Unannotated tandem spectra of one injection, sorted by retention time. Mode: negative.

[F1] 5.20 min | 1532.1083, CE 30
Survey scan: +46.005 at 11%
- over 15%: 255.2330,303.2329,304.2610,329.2487,722.5147,760.3869
- up to 15%: 130.1185,166.8199,248.9865,278.7094,431.0249,692.5176,842.7549,1484.0432

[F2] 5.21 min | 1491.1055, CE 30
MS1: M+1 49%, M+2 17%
- over 15%: 303.2331,304.2509,722.5192,723.5088,1211.6595
- up to 15%: 282.8922,523.3737,540.8472,729.0460,808.9648

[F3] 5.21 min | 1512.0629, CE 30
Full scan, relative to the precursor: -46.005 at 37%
- over 15%: 105.0172,142.8972,152.9952,156.3719,248.8729,281.2508,283.2647,304.2333,455.4671,712.1745

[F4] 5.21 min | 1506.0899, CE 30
- over 15%: 303.2330,304.2610,722.5122
- up to 15%: 75.4684,77.4162,103.7003,227.4310,632.2697,710.7150,1030.5477,1377.3561

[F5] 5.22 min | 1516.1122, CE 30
- over 15%: 303.2334,304.2381,436.2840,722.5121,723.5172
- up to 15%: 103.8345,329.3281,415.8816,417.1965,474.3912,711.7704

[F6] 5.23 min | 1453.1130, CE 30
- over 15%: 303.2331,304.2377,722.5109,723.5143
- up to 15%: 78.9578,127.0990,234.2349,436.2861,627.8987,714.0938

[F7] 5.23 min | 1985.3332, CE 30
- over 15%: 87.0073,97.5654,103.5746,221.2481,290.0876,300.6265,304.2643,685.7403,786.5348,899.2200,1190.3306,1261.8253,1582.9375,1646.2943

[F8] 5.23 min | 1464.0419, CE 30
- over 15%: 81.9920,279.2337,281.2481,303.2333,304.2296,304.2705,305.2492,497.8362,555.0042,687.4382,711.8652,722.5128,740.5305,1374.6816

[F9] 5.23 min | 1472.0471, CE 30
- over 15%: 303.2335,304.2539,329.2491,436.2856,722.5109,748.5322
- up to 15%: 109.0017,110.9708,164.0973,529.3602,710.5935

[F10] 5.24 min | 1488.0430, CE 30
- over 15%: 98.0631,201.1560,255.2332,285.2590,303.2317,304.2307,329.2480,722.5096,764.5179

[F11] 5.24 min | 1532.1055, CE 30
- over 15%: 303.2333,722.5143
- up to 15%: 75.6379,78.9575,107.2167,150.1445,228.9828,235.1767,259.2410,304.2650,339.5835,436.2825

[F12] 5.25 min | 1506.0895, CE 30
- over 15%: 303.2331,304.2322,304.2716,722.5161
- up to 15%: 156.7000,181.8369,205.2939,417.9558,436.2811

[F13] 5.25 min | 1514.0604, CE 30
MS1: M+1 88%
- over 15%: 72.4948,88.4108,140.2906,233.9886,281.2476,303.2328,304.2246,304.2590,329.2483,390.1754,573.4038,722.5194,790.5497,1419.2583

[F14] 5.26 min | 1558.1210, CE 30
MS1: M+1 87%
- over 15%: 148.3826,221.0012,303.2332,304.2491,329.2477,640.7294,711.9007,712.0300,748.5275,1367.8470
- up to 15%: 84.0094

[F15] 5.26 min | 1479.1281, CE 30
- over 15%: 196.0196,303.2341,304.2485,329.2498,710.6677,748.5275,989.8329,1140.6715

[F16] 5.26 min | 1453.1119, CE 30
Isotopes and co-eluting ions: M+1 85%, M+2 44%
- over 15%: 303.2330,304.2466,722.5132
- up to 15%: 78.9580,187.8251,196.0379,230.8302,259.2428,379.9192,418.2717,436.2849,709.5106,714.0565,889.1199

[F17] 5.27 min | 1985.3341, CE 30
- over 15%: 73.1363,87.0077,88.3625,152.6158,154.9809,269.1597,304.2373,575.3841,710.6786

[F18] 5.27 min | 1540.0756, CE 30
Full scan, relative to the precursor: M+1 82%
- over 15%: 71.3767,80.5976,112.8070,125.8222,182.3474,262.7750,294.0812,303.2332,304.2567,329.2487,392.2519,483.8502,710.2814,710.6730

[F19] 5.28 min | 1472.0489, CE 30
- over 15%: 303.2330,722.5140,748.5305
- up to 15%: 78.9578,196.0381,259.2434,303.2734,304.2456,329.2497,436.2854,444.2877,462.3004

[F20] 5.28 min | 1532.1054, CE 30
- over 15%: 303.2328,722.5131
- up to 15%: 259.2439,304.2314,304.2674,329.2501,418.2756,436.2838,573.2050,690.8023,710.6769,748.5300,974.0063,1216.3760

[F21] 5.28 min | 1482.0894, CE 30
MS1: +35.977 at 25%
- over 15%: 303.2331,304.2422,748.5284,749.5320
- up to 15%: 257.9550,329.2488,345.6876,410.4716,530.6005,710.6522,1279.0404

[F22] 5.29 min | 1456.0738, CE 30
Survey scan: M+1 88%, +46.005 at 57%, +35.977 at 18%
- over 15%: 303.2323,304.2282,304.2667,436.2842,712.2444,722.5150
- up to 15%: 191.9316,330.9268,504.4516,540.7382

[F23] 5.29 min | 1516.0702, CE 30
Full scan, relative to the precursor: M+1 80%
- over 15%: 115.3060,149.1937,205.5379,216.9418,274.8553,303.2328,304.2390,305.2489,310.4274,386.4739,713.0750,806.4487,891.6381

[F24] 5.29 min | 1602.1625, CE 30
- over 15%: 255.2331,304.2329,718.5363,794.5679
- up to 15%: 115.6832,123.4468,165.0005,171.7552,304.2673,331.2635,456.9044,480.3113,537.6130,710.7021

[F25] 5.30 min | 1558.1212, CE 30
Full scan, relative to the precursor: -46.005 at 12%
- over 15%: 303.2334,304.2578,748.5331
- up to 15%: 78.9577,199.4274,209.9582,259.2421,295.5565,309.1265,446.8279,712.3253

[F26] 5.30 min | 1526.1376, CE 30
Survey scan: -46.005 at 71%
- over 15%: 255.2329,718.5397
- up to 15%: 78.9579,255.2644,304.2231,304.2637,466.5398

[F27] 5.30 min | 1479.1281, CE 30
- over 15%: 173.1564,303.2315,304.2625,748.5270,1089.7811
- up to 15%: 100.9445,765.1216

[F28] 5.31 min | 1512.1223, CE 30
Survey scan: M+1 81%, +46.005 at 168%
- over 15%: 255.2332,718.5374
- up to 15%: 103.6599,154.5521,213.2268,304.2276,304.2649,622.1633,712.3885,738.1815,950.2347,1012.6984,1349.9515,1498.9048

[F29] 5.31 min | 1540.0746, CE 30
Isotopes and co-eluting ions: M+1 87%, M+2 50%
- over 15%: 75.2255,96.3650,136.9183,164.6389,176.0522,281.2495,304.2523,417.4789,712.7439,1211.7086
- up to 15%: 87.2871,91.5396

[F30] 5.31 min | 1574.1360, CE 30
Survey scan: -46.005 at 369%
- over 15%: 78.9575,97.6518,129.0520,152.9948,220.1997,283.2646,333.2810,380.4034,710.6839,840.5891,1249.8444
- up to 15%: 95.6441

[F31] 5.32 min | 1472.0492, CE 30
- over 15%: 128.8937,193.9611,303.2340,304.2276,722.5128,748.5228

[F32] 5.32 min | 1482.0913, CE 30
- over 15%: 303.2331,462.3001,748.5300
- up to 15%: 78.9578,140.0104,196.0375,259.2430,304.2408,444.2871

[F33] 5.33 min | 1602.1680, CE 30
- over 15%: 108.3243,150.3174,255.2334,270.6080,281.2491,304.2540,331.2633,713.3613,794.5717

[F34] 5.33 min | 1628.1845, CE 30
- over 15%: 103.6221,128.3496,157.4496,177.5177,255.2324,281.2484,304.2587,331.2641,412.7097,609.8677,616.8264,710.7133,1189.6010

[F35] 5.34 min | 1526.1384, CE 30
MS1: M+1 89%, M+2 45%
- over 15%: 255.2329,718.5403
- up to 15%: 304.2349,480.3095

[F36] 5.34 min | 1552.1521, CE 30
- over 15%: 255.2328,281.2486,718.5372,744.5536
- up to 15%: 72.7954,151.8308,178.7501,189.2933,304.2291,304.2665,416.1909,493.7831,710.7032,867.5739

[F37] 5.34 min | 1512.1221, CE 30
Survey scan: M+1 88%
- over 15%: 255.2329,304.2595,718.5381
- up to 15%: 137.1062,153.7934,163.1596,169.6524,316.8292,368.7055,379.8986,412.1935,480.3116,1304.9398

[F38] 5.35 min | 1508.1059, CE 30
- over 15%: 303.2325,304.2321,329.2481,444.1019,462.2995,507.7821,710.7224,748.5279,774.5308,1140.9574
- up to 15%: 309.9211

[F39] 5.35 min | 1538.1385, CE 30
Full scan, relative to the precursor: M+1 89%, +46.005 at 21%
- over 15%: 255.2334,304.2386,718.5425,744.5519
- up to 15%: 80.4507,82.3480,247.3836,258.9164,281.2489,412.8437,710.6288,1259.4934

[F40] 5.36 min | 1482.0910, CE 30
- over 15%: 303.2339,304.2349,748.5274
- up to 15%: 254.2351,259.2444,355.7360,396.6839,462.3016,523.3452,712.8478,1155.4071

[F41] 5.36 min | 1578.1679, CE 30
- over 15%: 255.2329,281.2485,744.5562
- up to 15%: 168.0426,258.1712,304.2216,304.2579,416.2310,455.9461,710.7162,765.7439,1210.4009

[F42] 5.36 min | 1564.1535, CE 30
- over 15%: 255.2330,281.2482,304.2545,744.5566
- up to 15%: 77.5295,122.3093,153.3793,328.2615,345.6742,352.4500,429.2276,522.2445,710.6894,1030.1891

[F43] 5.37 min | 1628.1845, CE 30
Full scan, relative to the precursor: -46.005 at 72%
- over 15%: 138.4727,239.9384,255.2326,304.2265,304.2679,410.8192,426.8775,456.4574,460.4471,758.7757,1016.0192,1333.8689

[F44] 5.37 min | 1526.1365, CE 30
- over 15%: 255.2323,304.2606,718.5430
- up to 15%: 79.4306,95.2794,227.2556,277.9027,331.2631,400.3431,535.2073,544.0443,712.3778,766.5378

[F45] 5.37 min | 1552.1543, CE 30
- over 15%: 255.2331,281.2487,718.5402,744.5578
- up to 15%: 255.2642,304.2487

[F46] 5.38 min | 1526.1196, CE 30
- over 15%: 255.2326,304.2489,331.2634,766.5443
- up to 15%: 120.5445,125.9665,134.2872,305.2462,326.0241,468.5123,605.6638,616.7330,710.6819,1160.7661

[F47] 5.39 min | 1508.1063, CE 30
- over 15%: 303.2333,304.2460,748.5336
- up to 15%: 100.4205,100.6807,100.8347,101.3159,107.7156,126.0273,189.4352,217.0795,462.3066,640.5023

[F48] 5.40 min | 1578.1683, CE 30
- over 15%: 255.2330,281.2487,744.5564
- up to 15%: 78.9578,82.7274,224.0685,304.2315,480.3078,506.3254,818.5909

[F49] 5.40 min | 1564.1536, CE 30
- over 15%: 255.2330,281.2486,744.5576
- up to 15%: 102.6471,111.3495,132.0939,234.7106,255.3034,281.2194,304.2535,397.8373,481.7838,710.7120,905.4265

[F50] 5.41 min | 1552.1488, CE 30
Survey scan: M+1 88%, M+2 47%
- over 15%: 72.7400,110.0179,145.5332,184.0490,235.4164,255.2329,281.2484,304.2350,642.7534,718.5366,741.4659,1398.0375
- up to 15%: 71.8727,124.8759

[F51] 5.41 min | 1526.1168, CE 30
- over 15%: 255.2330,331.2645,766.5393
- up to 15%: 78.9577,85.1707,140.0111,196.0376,287.2772,304.2519,452.2781,710.6960,710.8235,846.1425,866.8367

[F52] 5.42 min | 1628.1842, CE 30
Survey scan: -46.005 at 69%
- over 15%: 86.9437,115.5771,255.2338,281.2493,283.2636,303.2323,304.2311,744.5555,745.5615,794.5574,795.5720,1065.0609,1114.5250
- up to 15%: 75.5419

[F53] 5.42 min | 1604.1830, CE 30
- over 15%: 255.2335,281.2486,304.2542,744.5566,770.5703
- up to 15%: 73.0088,175.5747,682.3136,710.7932

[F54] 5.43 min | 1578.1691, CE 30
- over 15%: 255.2330,281.2486,744.5558
- up to 15%: 168.0424,304.2539

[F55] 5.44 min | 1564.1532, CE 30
- over 15%: 255.2326,281.2485,304.2387,744.5564
- up to 15%: 73.4610,129.4354,143.4675,173.8012,181.2492,220.0638,303.8596,438.2546,712.7151,1061.5479

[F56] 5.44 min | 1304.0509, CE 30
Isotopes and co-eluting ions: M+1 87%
- over 15%: 255.2331,304.2563,331.2654,766.5361
- up to 15%: 149.8347,309.2141,713.4884,1065.8665

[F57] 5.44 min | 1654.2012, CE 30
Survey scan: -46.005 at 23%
- over 15%: 198.7048,281.2480,282.2523,292.3847,303.2329,304.2549,710.7362,795.5713
- up to 15%: 157.3657,171.7047,234.2237,255.2344,281.3312,625.9942

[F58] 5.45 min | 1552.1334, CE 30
- over 15%: 255.2335,281.2485,304.2597,331.2646,792.5534
- up to 15%: 78.9575,90.6264,197.9627,378.5924,764.6973,766.5366

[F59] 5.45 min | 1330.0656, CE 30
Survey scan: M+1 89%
- over 15%: 281.2486,304.2373,331.2645,792.5604
- up to 15%: 139.9223,140.0109,154.0229,321.9931,331.3070,478.2945,710.7036,870.6923,973.3661,1169.8400

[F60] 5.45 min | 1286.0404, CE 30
- over 15%: 285.2599,303.2332,304.2358,329.2484,712.8738,748.5251
- up to 15%: 103.0824,140.0113,332.3133,436.2793,713.0014

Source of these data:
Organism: Homo sapiens
Acquired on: Thermo Q Exactive HF hybrid Orbitrap
Study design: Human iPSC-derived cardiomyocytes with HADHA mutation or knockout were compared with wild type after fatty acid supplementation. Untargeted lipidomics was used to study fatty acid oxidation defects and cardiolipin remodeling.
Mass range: highmz
Genotype: HADHA mutant
Treatment: fatty acid supplementation
Time: 12 days
Method: reversed phase C18, negative mode
Material: iPSC-derived cardiomyocytes
Title: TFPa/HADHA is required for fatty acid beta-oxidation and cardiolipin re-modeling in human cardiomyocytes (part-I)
